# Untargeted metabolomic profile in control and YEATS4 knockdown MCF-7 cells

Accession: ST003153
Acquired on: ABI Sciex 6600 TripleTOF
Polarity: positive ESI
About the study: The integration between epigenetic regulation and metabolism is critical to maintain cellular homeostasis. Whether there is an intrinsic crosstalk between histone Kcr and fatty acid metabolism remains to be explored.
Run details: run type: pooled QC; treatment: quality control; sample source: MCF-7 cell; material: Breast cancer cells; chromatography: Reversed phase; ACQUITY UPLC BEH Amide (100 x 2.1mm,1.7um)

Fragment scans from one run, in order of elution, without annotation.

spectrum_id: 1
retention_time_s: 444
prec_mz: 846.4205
data:
  767.764: 100
  706.076: 100
  547.837: 100
  366.008: 50
  365.774: 50
  359.173: 50
  320.388: 50
  289.737: 50
  276.173: 50
  261.137: 100
  258.116: 50
  213.094: 50
  185.166: 50
  161.138: 50

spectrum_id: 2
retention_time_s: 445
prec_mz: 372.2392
data:
  258.152: 67
  163.043: 67
  136.062: 33
  130.056: 33
  129.108: 100
  128.070: 33
  126.060: 33
  123.064: 33
  111.044: 33
  110.075: 67
  101.072: 33
  84.050: 67
  70.068: 67
  53.930: 33

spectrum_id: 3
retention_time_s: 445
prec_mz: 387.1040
data:
  272.177: 45
  175.045: 30
  174.038: 15
  164.084: 100
  138.033: 15
  126.047: 15
  123.058: 30
  122.076: 61
  120.968: 30
  119.018: 15
  109.004: 15
  104.105: 15
  70.042: 15
  44.047: 15

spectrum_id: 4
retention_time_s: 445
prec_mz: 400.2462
data:
  400.241: 100
  329.209: 37
  311.192: 13
  294.169: 13
  251.108: 96
  250.098: 83
  175.126: 13
  137.071: 17
  136.067: 71
  127.094: 17
  103.064: 13
  102.062: 27
  97.031: 28
  70.067: 17

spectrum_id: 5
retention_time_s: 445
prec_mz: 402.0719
data:
  400.250: 42
  251.108: 28
  250.107: 42
  142.029: 100
  136.069: 28
  134.989: 28
  112.062: 28
  98.035: 28
  97.031: 28
  72.084: 14
  70.064: 14
  60.059: 14
  45.964: 14
  44.050: 42

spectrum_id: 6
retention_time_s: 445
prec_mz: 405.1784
data:
  276.147: 23
  168.074: 11
  167.102: 11
  158.057: 11
  147.080: 100
  136.046: 11
  134.032: 11
  130.060: 57
  122.076: 11
  102.058: 23
  101.078: 11
  100.000: 11
  84.043: 23
  70.068: 11

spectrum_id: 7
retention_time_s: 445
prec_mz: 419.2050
data:
  304.174: 100
  175.124: 55
  149.024: 22
  147.081: 22
  110.078: 11
  102.056: 11
  95.055: 11
  85.103: 22
  84.080: 11
  75.058: 22
  72.084: 22
  71.086: 33
  70.067: 22
  57.074: 11

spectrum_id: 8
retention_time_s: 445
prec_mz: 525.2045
data:
  388.157: 15
  343.136: 15
  304.172: 10
  241.091: 15
  214.088: 15
  170.060: 10
  136.061: 15
  126.057: 5
  120.047: 100
  102.055: 5
  101.076: 5
  84.029: 5
  73.035: 5
  70.066: 5

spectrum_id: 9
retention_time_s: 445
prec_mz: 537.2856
data:
  416.072: 67
  408.192: 67
  282.056: 100
  281.064: 100
  204.094: 67
  185.985: 33
  148.070: 67
  147.073: 33
  144.078: 33
  138.061: 33
  120.084: 67
  112.094: 33
  86.100: 33
  70.064: 33

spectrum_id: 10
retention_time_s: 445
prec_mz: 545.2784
data:
  545.274: 98
  537.273: 19
  527.293: 19
  527.103: 19
  416.230: 19
  301.201: 100
  152.057: 19
  130.071: 10
  129.109: 10
  128.932: 10
  107.886: 10
  97.028: 19
  86.098: 10
  70.069: 10

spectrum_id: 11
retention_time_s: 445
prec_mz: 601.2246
data:
  601.221: 51
  583.229: 21
  504.307: 31
  407.241: 100
  310.187: 21
  213.122: 21
  178.077: 41
  176.132: 21
  148.049: 10
  136.047: 10
  86.095: 10
  72.092: 10
  70.064: 10
  45.073: 10

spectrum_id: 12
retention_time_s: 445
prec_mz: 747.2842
data:
  601.373: 3
  544.264: 3
  444.059: 7
  407.233: 3
  308.108: 1
  232.124: 1
  220.929: 1
  204.090: 3
  199.112: 1
  189.217: 1
  181.844: 1
  180.093: 100
  178.083: 1
  165.058: 1

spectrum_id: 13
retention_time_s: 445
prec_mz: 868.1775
data:
  868.168: 100
  441.129: 10
  428.045: 15
  361.157: 19
  318.108: 5
  317.153: 10
  313.978: 5
  261.250: 5
  259.081: 10
  216.139: 5
  180.095: 24
  136.062: 5
  101.029: 5
  70.069: 10

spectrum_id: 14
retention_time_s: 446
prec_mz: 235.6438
data:
  153.872: 7
  136.934: 9
  136.067: 5
  130.066: 5
  129.104: 23
  125.065: 5
  102.058: 5
  101.111: 5
  98.060: 7
  85.086: 5
  84.082: 81
  72.082: 100
  70.067: 42
  44.052: 5

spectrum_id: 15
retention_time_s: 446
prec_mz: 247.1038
data:
  230.073: 2
  190.078: 2
  176.061: 2
  174.083: 1
  164.062: 1
  149.072: 2
  148.066: 8
  136.065: 100
  119.038: 4
  112.047: 1
  84.046: 4
  70.067: 2
  56.050: 3

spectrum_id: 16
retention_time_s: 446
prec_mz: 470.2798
data:
  470.283: 52
  434.141: 21
  386.105: 58
  291.070: 21
  274.100: 21
  269.063: 21
  238.080: 50
  226.077: 16
  208.067: 100
  179.052: 35
  142.036: 16
  136.064: 93
  130.052: 16
  84.082: 72

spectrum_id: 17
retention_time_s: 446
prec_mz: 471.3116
data:
  471.314: 56
  387.122: 8
  374.172: 8
  372.247: 13
  291.121: 8
  273.112: 8
  256.090: 8
  238.076: 18
  225.104: 8
  208.067: 13
  130.053: 8
  126.061: 8
  84.087: 5
  72.082: 100

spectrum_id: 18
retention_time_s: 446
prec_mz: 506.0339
data:
  488.023: 17
  471.308: 35
  408.050: 35
  387.116: 17
  365.075: 17
  208.065: 17
  174.047: 17
  153.064: 26
  152.055: 17
  149.187: 17
  136.067: 100
  72.086: 17
  70.068: 17
  54.895: 9

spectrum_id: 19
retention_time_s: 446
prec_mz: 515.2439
data:
  515.238: 100
  498.244: 50
  474.192: 25
  435.040: 25
  427.051: 25
  408.059: 25
  386.182: 25
  267.052: 25
  253.101: 25
  177.030: 25
  156.101: 25
  143.028: 25
  136.070: 25
  97.030: 25

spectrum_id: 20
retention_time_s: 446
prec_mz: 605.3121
data:
  605.318: 100
  543.110: 100
  515.232: 50
  444.053: 75
  362.052: 50
  313.958: 25
  299.039: 25
  268.987: 25
  260.066: 25
  217.096: 25
  184.078: 25
  152.060: 100
  113.871: 25
  101.075: 25

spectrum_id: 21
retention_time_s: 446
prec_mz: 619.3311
data:
  619.326: 100
  602.286: 4
  601.321: 4
  514.276: 6
  491.226: 8
  385.230: 4
  240.138: 4
  224.956: 2
  200.067: 2
  195.089: 2
  152.064: 4
  138.830: 2
  129.108: 2
  84.083: 4

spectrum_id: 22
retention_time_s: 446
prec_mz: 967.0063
data:
  966.999: 71
  619.333: 100
  467.249: 11
  456.182: 11
  425.203: 11
  420.677: 11
  369.120: 11
  342.355: 11
  249.268: 11
  244.094: 11
  243.035: 11
  129.101: 11
  119.917: 11
  63.998: 11

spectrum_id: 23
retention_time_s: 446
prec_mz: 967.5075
data:
  967.502: 100
  965.950: 24
  731.633: 24
  494.206: 12
  473.220: 12
  465.234: 12
  456.200: 12
  450.157: 12
  312.908: 12
  260.871: 12
  196.081: 12
  149.051: 12
  128.026: 12
  89.989: 12

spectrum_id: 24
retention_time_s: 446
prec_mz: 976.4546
data:
  976.457: 100
  967.523: 6
  958.413: 6
  814.356: 6
  528.220: 6
  449.275: 6
  366.161: 3
  364.053: 3
  335.092: 3
  292.895: 6
  204.088: 3
  114.020: 3
  45.053: 3
  40.974: 3

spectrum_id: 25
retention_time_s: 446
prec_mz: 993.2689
data:
  993.270: 100
  976.462: 22
  864.205: 9
  646.210: 9
  566.221: 6
  541.287: 6
  464.159: 6
  437.156: 3
  394.400: 3
  390.789: 3
  363.970: 3
  334.323: 6
  321.379: 3
  240.973: 3

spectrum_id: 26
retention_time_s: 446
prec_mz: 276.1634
data:
  136.934: 43
  130.092: 43
  99.866: 11
  98.976: 11
  85.082: 11
  84.082: 100
  83.050: 11
  82.067: 11
  72.084: 11
  61.890: 11
  58.067: 32
  51.953: 11
  45.953: 11
  44.050: 11

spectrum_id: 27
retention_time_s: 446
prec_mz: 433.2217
data:
  416.193: 75
  415.216: 50
  398.183: 50
  318.211: 50
  304.174: 75
  278.110: 50
  175.123: 100
  158.098: 50
  123.058: 50
  116.077: 50
  97.027: 25
  89.067: 25
  70.073: 25
  44.054: 25

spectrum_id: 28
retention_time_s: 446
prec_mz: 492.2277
data:
  474.211: 15
  261.135: 15
  244.171: 15
  216.122: 100
  171.079: 7
  170.031: 7
  167.048: 7
  145.064: 7
  132.123: 7
  123.055: 7
  97.030: 7
  87.103: 7
  70.066: 7
  60.083: 7

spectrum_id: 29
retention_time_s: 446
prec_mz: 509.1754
data:
  434.144: 23
  362.112: 30
  344.105: 68
  316.118: 15
  308.101: 47
  233.068: 54
  189.034: 8
  187.041: 8
  179.056: 30
  177.040: 8
  174.085: 100
  156.069: 15
  140.868: 8
  84.046: 8

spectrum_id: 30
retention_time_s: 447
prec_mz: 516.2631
data:
  516.264: 84
  498.273: 11
  401.223: 100
  255.035: 5
  244.138: 5
  234.107: 11
  233.061: 11
  185.201: 5
  175.125: 11
  174.088: 5
  136.062: 11
  126.055: 5
  102.051: 5
  70.069: 5

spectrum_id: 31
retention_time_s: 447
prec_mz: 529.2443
data:
  516.254: 53
  488.319: 27
  401.215: 27
  216.071: 13
  205.120: 67
  204.086: 13
  187.114: 100
  186.078: 13
  177.060: 13
  170.093: 13
  169.070: 27
  163.070: 13
  139.090: 13
  128.074: 13

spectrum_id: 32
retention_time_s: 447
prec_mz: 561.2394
data:
  389.185: 20
  318.143: 100
  264.112: 20
  244.162: 10
  237.067: 10
  236.122: 10
  205.132: 10
  203.086: 10
  187.122: 10
  183.059: 10
  177.083: 10
  171.086: 10
  126.030: 10
  85.030: 10

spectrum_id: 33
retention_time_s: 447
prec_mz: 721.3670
data:
  495.063: 50
  485.516: 50
  471.320: 100
  446.946: 50
  405.089: 50
  388.118: 50
  318.148: 100
  310.865: 50
  308.074: 50
  244.822: 50
  199.771: 50
  136.136: 50
  123.876: 50
  84.885: 50

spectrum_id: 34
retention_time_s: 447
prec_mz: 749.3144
data:
  721.361: 18
  587.248: 18
  569.239: 9
  546.227: 9
  528.207: 78
  425.189: 13
  366.150: 49
  204.098: 100
  181.094: 9
  180.090: 22
  168.074: 35
  138.053: 9
  126.060: 9
  96.050: 9

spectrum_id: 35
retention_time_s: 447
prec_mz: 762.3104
data:
  762.314: 6
  657.264: 9
  471.195: 8
  366.150: 11
  309.138: 100
  292.117: 10
  291.126: 6
  274.105: 14
  204.094: 62
  197.051: 4
  186.083: 12
  138.060: 4
  126.060: 16
  106.056: 4

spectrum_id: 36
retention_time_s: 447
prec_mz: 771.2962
data:
  771.292: 100
  762.337: 6
  656.367: 6
  599.142: 6
  427.008: 6
  366.159: 6
  309.146: 20
  292.110: 6
  274.105: 6
  204.096: 9
  126.049: 3
  86.099: 3
  70.063: 3
  54.926: 3

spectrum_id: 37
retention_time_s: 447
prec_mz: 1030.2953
data:
  987.234: 50
  974.518: 50
  937.997: 50
  888.469: 50
  771.304: 100
  650.006: 50
  432.216: 50
  384.280: 25
  310.100: 25
  308.111: 25
  257.149: 25
  231.994: 25
  226.124: 25
  136.079: 50

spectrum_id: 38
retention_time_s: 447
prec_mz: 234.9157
data:
  136.938: 12
  124.064: 100
  123.058: 63
  112.052: 6
  106.036: 12
  102.066: 6
  85.049: 12
  84.045: 12
  83.044: 6
  81.054: 12
  80.053: 12
  59.985: 6
  56.051: 12
  44.050: 6

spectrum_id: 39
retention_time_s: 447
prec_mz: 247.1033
data:
  247.101: 2
  230.074: 3
  219.104: 2
  202.078: 2
  190.079: 2
  174.081: 3
  149.076: 2
  148.070: 9
  136.066: 100
  119.041: 2
  112.037: 2
  94.042: 2
  84.045: 5
  56.052: 2

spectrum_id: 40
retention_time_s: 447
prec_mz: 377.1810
data:
  360.112: 13
  344.888: 13
  262.151: 13
  257.086: 13
  148.068: 13
  145.962: 13
  136.067: 100
  130.085: 13
  109.014: 6
  89.926: 6
  84.047: 6
  83.036: 6
  78.929: 6
  56.049: 6

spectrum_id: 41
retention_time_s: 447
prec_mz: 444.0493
data:
  346.045: 8
  276.096: 4
  264.119: 8
  246.110: 8
  184.080: 6
  175.063: 2
  152.061: 100
  135.038: 2
  129.073: 2
  120.075: 2
  97.033: 4
  78.914: 2
  70.064: 2
  46.984: 2

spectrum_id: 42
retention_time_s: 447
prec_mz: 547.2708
data:
  454.132: 25
  366.207: 25
  348.037: 25
  275.321: 25
  265.115: 25
  264.112: 25
  242.092: 25
  223.078: 25
  185.048: 25
  184.082: 100
  168.005: 25
  152.061: 75
  141.103: 25
  70.068: 50

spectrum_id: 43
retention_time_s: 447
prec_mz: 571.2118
data:
  517.734: 7
  509.095: 11
  350.085: 7
  348.085: 7
  313.125: 7
  296.147: 7
  295.106: 100
  259.100: 4
  214.076: 4
  180.029: 4
  177.849: 4
  177.049: 4
  86.098: 4
  70.067: 4

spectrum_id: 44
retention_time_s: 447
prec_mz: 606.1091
data:
  444.051: 31
  295.103: 4
  282.291: 1
  264.114: 1
  259.100: 1
  257.079: 1
  248.089: 5
  246.097: 1
  245.211: 1
  221.137: 1
  198.094: 1
  153.924: 1
  152.061: 100
  97.030: 1

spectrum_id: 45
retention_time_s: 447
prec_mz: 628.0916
data:
  565.517: 33
  535.325: 33
  466.030: 100
  444.048: 82
  314.965: 65
  296.972: 33
  213.137: 16
  202.044: 16
  200.939: 49
  186.101: 16
  174.044: 49
  152.062: 65
  105.090: 16
  97.029: 16

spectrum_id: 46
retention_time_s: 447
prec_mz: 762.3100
data:
  657.272: 4
  471.205: 5
  366.151: 7
  309.139: 100
  292.110: 7
  291.131: 7
  274.105: 5
  231.100: 4
  204.095: 46
  186.082: 7
  126.059: 19
  106.052: 7
  84.046: 3
  44.052: 3

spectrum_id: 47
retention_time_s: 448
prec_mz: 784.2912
data:
  784.297: 100
  762.128: 5
  686.081: 5
  564.074: 5
  493.173: 12
  471.205: 7
  415.190: 5
  309.136: 15
  204.097: 5
  186.078: 2
  126.059: 5
  112.860: 2
  96.875: 2
  70.043: 2

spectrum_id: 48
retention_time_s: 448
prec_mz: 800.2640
data:
  800.254: 80
  792.426: 40
  784.281: 100
  554.995: 20
  509.161: 60
  500.157: 20
  451.226: 20
  396.240: 20
  337.136: 20
  301.016: 20
  299.903: 20
  259.118: 20
  172.941: 20
  70.063: 20

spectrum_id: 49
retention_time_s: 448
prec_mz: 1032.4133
data:
  800.385: 100
  712.375: 100
  711.370: 100
  432.226: 100
  352.266: 50
  286.317: 50
  282.919: 50
  273.754: 50
  228.833: 50
  227.122: 50
  226.902: 50
  226.801: 50
  190.207: 50
  136.077: 100

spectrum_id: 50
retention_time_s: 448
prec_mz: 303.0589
data:
  216.896: 100
  151.049: 50
  130.026: 50
  127.043: 100
  123.050: 50
  122.030: 50
  118.143: 50
  111.050: 100
  98.986: 50
  97.031: 50
  95.051: 50
  83.053: 50
  69.040: 50
  66.960: 50

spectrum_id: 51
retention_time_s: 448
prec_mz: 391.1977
data:
  391.192: 17
  373.187: 25
  262.151: 17
  245.066: 17
  154.055: 17
  149.028: 100
  147.117: 42
  130.095: 8
  129.105: 42
  122.070: 17
  98.985: 8
  84.086: 17
  71.090: 8
  70.068: 8

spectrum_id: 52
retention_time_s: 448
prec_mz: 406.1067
data:
  331.071: 100
  313.055: 67
  184.078: 67
  181.062: 100
  154.057: 33
  149.029: 33
  147.070: 33
  136.067: 33
  129.074: 67
  125.991: 33
  84.043: 33
  72.983: 33
  71.019: 33
  58.067: 67

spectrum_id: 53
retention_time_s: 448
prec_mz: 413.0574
data:
  331.071: 11
  258.119: 11
  244.053: 11
  199.086: 6
  184.076: 6
  179.816: 6
  153.067: 6
  137.035: 6
  123.061: 34
  110.076: 6
  97.031: 100
  84.052: 6
  79.923: 6
  72.083: 6

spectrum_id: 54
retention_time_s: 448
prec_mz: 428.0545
data:
  348.087: 10
  232.090: 1
  136.066: 100
  97.031: 2

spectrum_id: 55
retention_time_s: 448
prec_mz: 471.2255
data:
  435.175: 8
  387.117: 14
  374.170: 14
  348.084: 11
  325.236: 11
  273.117: 8
  227.112: 8
  225.098: 14
  208.067: 11
  136.069: 100
  122.076: 6
  84.082: 15
  72.081: 63
  70.067: 6

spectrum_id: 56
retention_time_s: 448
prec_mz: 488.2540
data:
  488.257: 100
  471.229: 67
  412.862: 67
  373.219: 100
  185.099: 67
  147.121: 33
  136.067: 100
  129.108: 33
  111.068: 33
  102.051: 33
  97.030: 33
  72.080: 67
  71.956: 33
  70.070: 33

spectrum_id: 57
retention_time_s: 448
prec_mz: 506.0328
data:
  488.033: 10
  408.045: 21
  348.090: 10
  192.200: 5
  184.082: 5
  174.033: 5
  156.864: 5
  153.054: 5
  152.069: 5
  136.064: 100
  116.077: 5
  102.853: 5
  97.030: 15
  66.987: 5

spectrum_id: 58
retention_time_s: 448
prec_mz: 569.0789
data:
  551.168: 8
  476.107: 12
  428.048: 100
  422.094: 20
  348.087: 8
  244.050: 8
  243.055: 8
  231.062: 4
  206.061: 8
  185.139: 4
  178.036: 4
  177.038: 12
  154.079: 4
  136.064: 21

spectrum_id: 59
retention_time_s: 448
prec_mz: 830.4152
data:
  830.426: 100
  683.344: 21
  602.297: 21
  356.167: 11
  348.082: 11
  343.284: 11
  278.155: 11
  261.153: 21
  159.096: 11
  140.118: 11
  136.066: 11
  110.115: 11
  109.136: 11
  87.949: 11

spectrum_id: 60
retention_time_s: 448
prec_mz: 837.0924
data:
  837.097: 84
  830.665: 20
  830.422: 20
  490.013: 20
  481.310: 10
  450.724: 10
  447.951: 10
  428.048: 20
  427.714: 10
  417.229: 10
  348.077: 100
  264.027: 10
  136.066: 20
  120.860: 10

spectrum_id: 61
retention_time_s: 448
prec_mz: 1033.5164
data:
  1033.507: 100
  938.608: 29
  836.918: 29
  459.225: 14
  458.226: 14
  414.103: 14
  389.199: 14
  354.170: 14
  348.077: 14
  274.166: 14
  230.876: 14
  86.001: 14
  74.012: 14
  70.054: 14

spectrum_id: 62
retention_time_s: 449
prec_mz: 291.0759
data:
  246.121: 27
  176.073: 21
  159.084: 15
  158.061: 6
  134.052: 8
  133.103: 5
  131.054: 12
  116.074: 55
  115.091: 13
  113.073: 6
  112.094: 5
  88.041: 24
  72.087: 8
  70.067: 100

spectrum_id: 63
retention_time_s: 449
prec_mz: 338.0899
data:
  184.084: 50
  183.090: 50
  159.089: 50
  154.097: 50
  116.077: 50
  114.033: 25
  113.058: 25
  104.110: 100
  101.973: 25
  88.048: 25
  86.099: 25
  70.069: 50
  46.066: 25
  43.017: 50

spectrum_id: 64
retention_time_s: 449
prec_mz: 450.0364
data:
  352.010: 9
  314.965: 9
  296.965: 21
  250.101: 34
  216.995: 26
  200.939: 100
  161.908: 4
  158.049: 9
  147.087: 4
  136.067: 17
  130.045: 4
  122.106: 4
  119.013: 9
  97.034: 17

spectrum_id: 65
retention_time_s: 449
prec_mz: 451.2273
data:
  331.186: 67
  290.941: 67
  251.111: 67
  250.103: 67
  248.129: 100
  233.068: 67
  200.945: 100
  114.069: 33
  113.055: 33
  110.073: 67
  97.031: 33
  90.014: 33
  84.046: 33
  49.957: 33

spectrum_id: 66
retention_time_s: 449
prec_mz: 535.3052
data:
  387.391: 67
  270.086: 33
  216.892: 33
  211.058: 33
  209.082: 33
  190.243: 33
  184.076: 33
  173.135: 33
  173.000: 33
  160.994: 33
  135.072: 33
  116.073: 100
  86.102: 67
  65.081: 33

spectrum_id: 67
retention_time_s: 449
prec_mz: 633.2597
data:
  509.088: 100
  471.199: 50
  453.189: 50
  435.158: 50
  433.047: 50
  273.117: 50
  265.040: 50
  234.019: 50
  226.800: 50
  225.100: 50
  212.260: 50
  184.078: 100
  147.082: 100
  130.057: 100

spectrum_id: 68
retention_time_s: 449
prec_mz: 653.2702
data:
  592.193: 32
  591.171: 100
  516.206: 47
  476.973: 32
  421.096: 32
  243.046: 32
  184.076: 32
  171.085: 32
  146.057: 16
  145.877: 16
  136.067: 32
  125.096: 16
  110.073: 16
  86.099: 16

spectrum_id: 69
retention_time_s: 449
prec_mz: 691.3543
data:
  691.354: 100
  541.474: 20
  499.105: 20
  471.080: 20
  454.036: 20
  428.680: 20
  411.211: 20
  398.832: 20
  296.689: 20
  238.152: 20
  184.076: 20
  149.155: 20
  129.954: 20
  86.095: 20

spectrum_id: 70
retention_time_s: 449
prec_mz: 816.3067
data:
  469.017: 33
  406.060: 33
  401.477: 33
  377.210: 67
  369.328: 33
  367.152: 33
  302.144: 33
  283.865: 33
  271.080: 100
  268.170: 33
  184.072: 33
  101.116: 33
  75.964: 33
  43.964: 33

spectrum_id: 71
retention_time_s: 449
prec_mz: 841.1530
data:
  823.168: 100
  743.044: 100
  731.466: 100
  543.288: 100
  517.283: 100
  284.152: 50
  271.089: 50
  266.155: 50
  257.146: 50
  186.041: 50
  184.084: 50
  136.074: 50
  124.089: 50
  70.073: 100

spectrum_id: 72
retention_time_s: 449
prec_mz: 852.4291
data:
  351.320: 100
  300.134: 100
  294.693: 100
  271.872: 100
  256.003: 100
  255.001: 100
  233.126: 100
  227.203: 100
  210.036: 100
  190.868: 100
  128.099: 100
  125.950: 100
  109.073: 100
  98.990: 100

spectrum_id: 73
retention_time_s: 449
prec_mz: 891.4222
data:
  891.416: 100
  852.431: 67
  529.154: 33
  428.817: 33
  370.195: 33
  353.137: 33
  339.675: 33
  318.394: 33
  198.977: 33
  184.076: 33
  178.025: 33
  136.077: 33
  120.086: 33
  115.847: 33

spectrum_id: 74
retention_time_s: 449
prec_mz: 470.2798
data:
  386.125: 21
  341.093: 15
  291.090: 15
  289.063: 10
  274.103: 15
  269.075: 10
  256.100: 10
  245.075: 10
  238.076: 51
  226.079: 15
  208.069: 29
  179.061: 21
  130.057: 10
  84.084: 100

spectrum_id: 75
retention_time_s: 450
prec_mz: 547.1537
data:
  470.281: 8
  386.111: 8
  339.198: 4
  267.089: 4
  249.093: 4
  243.057: 4
  223.830: 4
  185.004: 4
  184.082: 100
  169.105: 4
  152.055: 4
  134.031: 4
  86.095: 4
  84.082: 8

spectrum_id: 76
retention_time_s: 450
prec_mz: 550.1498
data:
  550.146: 18
  475.118: 44
  421.104: 100
  318.068: 15
  306.089: 17
  275.028: 21
  271.031: 16
  245.066: 17
  243.048: 36
  235.026: 9
  231.051: 49
  211.080: 14
  177.038: 86
  136.044: 9

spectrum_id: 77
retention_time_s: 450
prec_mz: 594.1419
data:
  550.159: 38
  475.111: 38
  421.104: 100
  318.068: 15
  306.084: 38
  288.079: 15
  275.028: 23
  271.036: 15
  245.072: 30
  243.048: 60
  231.057: 58
  211.029: 15
  177.040: 76
  130.057: 15

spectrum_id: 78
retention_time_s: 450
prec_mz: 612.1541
data:
  550.146: 31
  475.115: 33
  421.102: 100
  318.068: 7
  306.087: 16
  275.028: 13
  271.031: 4
  245.070: 6
  243.050: 16
  235.033: 3
  231.051: 22
  211.082: 3
  177.040: 67
  136.046: 3

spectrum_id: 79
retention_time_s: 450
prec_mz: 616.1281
data:
  572.133: 16
  550.156: 47
  475.115: 55
  425.100: 20
  421.107: 100
  318.065: 20
  306.092: 23
  275.032: 16
  245.072: 12
  243.055: 34
  231.051: 20
  193.065: 8
  179.031: 12
  177.038: 72

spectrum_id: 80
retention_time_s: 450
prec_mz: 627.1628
data:
  565.173: 100
  498.126: 67
  490.116: 67
  421.096: 67
  400.048: 33
  357.088: 33
  349.087: 67
  334.332: 33
  320.051: 33
  303.038: 33
  290.010: 33
  271.730: 33
  219.206: 33
  87.988: 33

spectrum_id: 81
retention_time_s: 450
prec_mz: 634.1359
data:
  634.135: 10
  572.133: 100
  555.098: 2
  554.128: 4
  535.978: 2
  528.146: 3
  443.083: 30
  386.053: 2
  362.064: 2
  330.095: 4
  279.079: 2
  278.096: 2
  203.048: 2
  184.080: 2

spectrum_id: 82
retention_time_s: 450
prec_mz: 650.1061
data:
  632.095: 19
  588.100: 100
  572.140: 62
  459.057: 19
  443.077: 19
  428.049: 38
  378.024: 19
  349.084: 10
  344.019: 10
  330.067: 10
  294.056: 10
  278.089: 19
  259.038: 10
  136.057: 10

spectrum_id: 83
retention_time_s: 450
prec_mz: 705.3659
data:
  705.363: 100
  588.096: 40
  582.313: 20
  531.718: 20
  509.028: 20
  476.006: 20
  450.032: 20
  446.711: 20
  403.996: 20
  351.067: 40
  316.128: 20
  213.850: 20
  186.863: 20
  184.078: 20

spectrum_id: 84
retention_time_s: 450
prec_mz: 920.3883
data:
  920.386: 46
  717.309: 7
  705.356: 7
  673.253: 41
  613.284: 20
  595.255: 7
  470.189: 7
  451.220: 100
  433.219: 7
  366.153: 14
  308.109: 17
  248.133: 51
  204.090: 17
  159.097: 7

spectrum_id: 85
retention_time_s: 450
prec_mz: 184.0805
data:
  184.080: 3
  166.069: 4
  125.005: 99
  104.111: 5
  98.988: 57
  86.099: 100
  80.976: 2
  71.075: 29
  60.083: 12
  58.066: 1
  56.051: 2
  45.035: 11

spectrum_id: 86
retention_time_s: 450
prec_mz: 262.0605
data:
  262.058: 2
  244.050: 3
  202.984: 7
  184.973: 100
  166.961: 4
  166.067: 2
  158.955: 7
  125.003: 14
  104.108: 2
  98.988: 10
  86.099: 57
  71.074: 11
  60.083: 6
  56.049: 1

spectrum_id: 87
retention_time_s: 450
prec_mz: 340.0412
data:
  340.040: 10
  322.030: 21
  262.955: 100
  244.050: 8
  236.933: 12
  218.927: 8
  202.984: 11
  185.078: 17
  184.973: 70
  184.078: 17
  158.956: 8
  136.067: 8
  86.096: 73
  71.075: 10

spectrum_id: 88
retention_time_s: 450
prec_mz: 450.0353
data:
  450.035: 7
  370.060: 7
  314.975: 10
  296.960: 24
  262.943: 10
  250.103: 33
  232.088: 5
  216.993: 43
  200.939: 100
  198.979: 10
  158.051: 5
  140.823: 2
  136.066: 22
  97.027: 12

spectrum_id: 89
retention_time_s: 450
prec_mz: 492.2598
data:
  492.258: 100
  474.251: 5
  394.044: 5
  372.223: 8
  289.165: 5
  272.147: 15
  255.115: 5
  204.098: 5
  200.937: 5
  185.076: 5
  184.080: 17
  175.128: 5
  126.054: 5
  112.059: 5

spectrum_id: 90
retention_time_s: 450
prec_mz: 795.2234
data:
  795.217: 3
  601.366: 3
  492.262: 4
  367.157: 3
  228.871: 1
  220.016: 1
  206.053: 1
  187.189: 1
  185.874: 1
  185.057: 1
  184.080: 100
  176.112: 1
  125.008: 1
  86.098: 4

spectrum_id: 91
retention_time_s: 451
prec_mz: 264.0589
data:
  246.055: 7
  204.981: 8
  200.136: 3
  186.970: 100
  185.968: 5
  184.981: 4
  168.966: 5
  160.956: 5
  104.111: 3
  88.107: 3
  87.102: 5
  86.098: 67
  71.074: 9
  60.082: 10
